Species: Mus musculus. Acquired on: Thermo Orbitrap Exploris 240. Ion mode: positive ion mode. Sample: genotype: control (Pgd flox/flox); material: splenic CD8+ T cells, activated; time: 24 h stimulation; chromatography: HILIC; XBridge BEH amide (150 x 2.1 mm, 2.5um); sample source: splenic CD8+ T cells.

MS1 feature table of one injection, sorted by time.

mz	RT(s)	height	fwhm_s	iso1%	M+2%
455.232	209	8.7e4	5	-	-
373.262	209	8.6e4	8	-	-
333.118	209	8.3e4	7	-	-
534.269	209	8.0e4	5	-	-
451.237	209	8.0e4	5	-	-
497.184	209	7.9e4	6	-	-
229.109	209	7.8e4	8	-	-
536.266	209	7.5e4	5	-	-
499.182	209	6.3e4	7	-	-
337.113	209	5.9e4	8	-	-
580.216	209	5.0e4	3	-	-
578.219	209	4.1e4	5	-	-
173.047	211	1.0e5	10	-	-
171.049	211	9.3e4	11	-	-
122.095	211	7.4e4	5	-	-
127.099	211	5.0e4	6	-	-
200.232	212	9.1e4	8	-	-
372.293	217	7.9e4	23	24	-
132.102	218	7.3e5	13	-	-
388.254	218	5.2e5	63	-	-
432.280	218	2.8e5	49	-	-
315.144	218	4.2e4	45	-	-
344.261	219	1.5e5	29	22	-
157.083	219	5.7e4	23	-	-
256.175	220	5.7e5	18	-	-
176.074	222	2.2e5	9	-	-
191.081	222	1.5e5	18	-	-
200.245	222	7.3e4	22	-	-
177.112	222	5.4e4	19	-	-
354.184	222	5.3e4	14	-	-
195.129	223	4.1e4	33	-	-
377.045	224	1.0e5	33	-	-
200.231	225	8.7e4	14	-	-
268.212	225	7.3e4	15	-	-
372.259	227	2.7e5	41	-	-
382.216	227	2.2e5	8	-	-
435.444	228	7.0e4	23	29	-
267.145	228	4.4e4	25	-	-
380.228	228	3.9e4	33	-	-
196.154	229	4.0e5	33	5	-
288.253	229	1.9e5	37	-	-
138.066	229	3.7e4	20	-	-
123.100	231	7.1e5	19	-	-
132.102	231	6.7e5	54	-	-
312.238	231	5.0e4	15	-	-
183.162	232	3.5e5	5	-	-
291.166	232	2.4e5	8	-	-
289.169	232	2.4e5	10	-	-
143.154	232	2.3e5	15	-	-
453.234	232	1.1e5	8	-	-
251.223	232	9.1e4	14	-	-
185.160	232	8.8e4	7	-	-
455.231	232	7.6e4	7	-	-
157.130	232	7.2e4	14	-	-
451.237	232	7.1e4	5	-	-
534.269	232	7.0e4	7	-	-
293.163	232	6.9e4	8	-	-
208.134	232	6.4e4	8	-	-
536.266	232	5.7e4	7	-	-
157.130	232	4.9e4	5	-	-
268.090	232	4.5e4	12	-	-
372.200	232	4.3e4	8	-	-
370.203	232	3.8e4	8	-	-
532.272	232	3.7e4	9	-	-
127.099	233	2.5e5	5	-	-
164.141	233	6.3e4	7	-	-
129.096	233	5.1e4	8	-	-
522.121	233	5.0e4	12	-	-
344.316	235	9.4e4	24	-	-
123.092	236	5.9e5	5	-	-
192.175	236	3.6e5	25	-	-
291.116	236	3.1e5	8	-	-
357.088	236	3.0e5	3	-	-
459.090	236	2.4e5	4	-	-
316.284	236	1.7e5	19	-	-
577.164	236	1.0e5	5	-	-
532.106	237	7.3e5	4	27	-
367.132	237	7.0e5	4	-	-
237.196	237	6.8e5	5	-	-
393.159	237	5.3e5	4	-	-
529.248	237	4.8e5	4	-	-
154.123	237	3.8e5	5	-	-
400.215	237	3.6e5	4	-	-
358.295	237	3.5e5	4	-	-
328.248	237	3.5e5	3	-	-
272.186	237	3.4e5	5	-	-
289.101	237	3.4e5	4	-	-
500.304	237	2.6e5	4	-	-
255.159	237	2.3e5	4	-	-
148.039	237	2.2e5	8	-	-
382.295	237	2.2e5	3	-	-
416.228	237	2.0e5	4	-	-
434.211	237	1.8e5	4	-	-
436.342	237	1.7e5	49	-	-
384.311	237	1.3e5	3	-	-
274.201	237	1.3e5	4	-	-
212.128	237	1.2e5	5	-	-
356.243	237	1.1e5	3	-	-
536.165	237	9.8e4	213	-	-
328.157	237	8.6e4	3	-	-
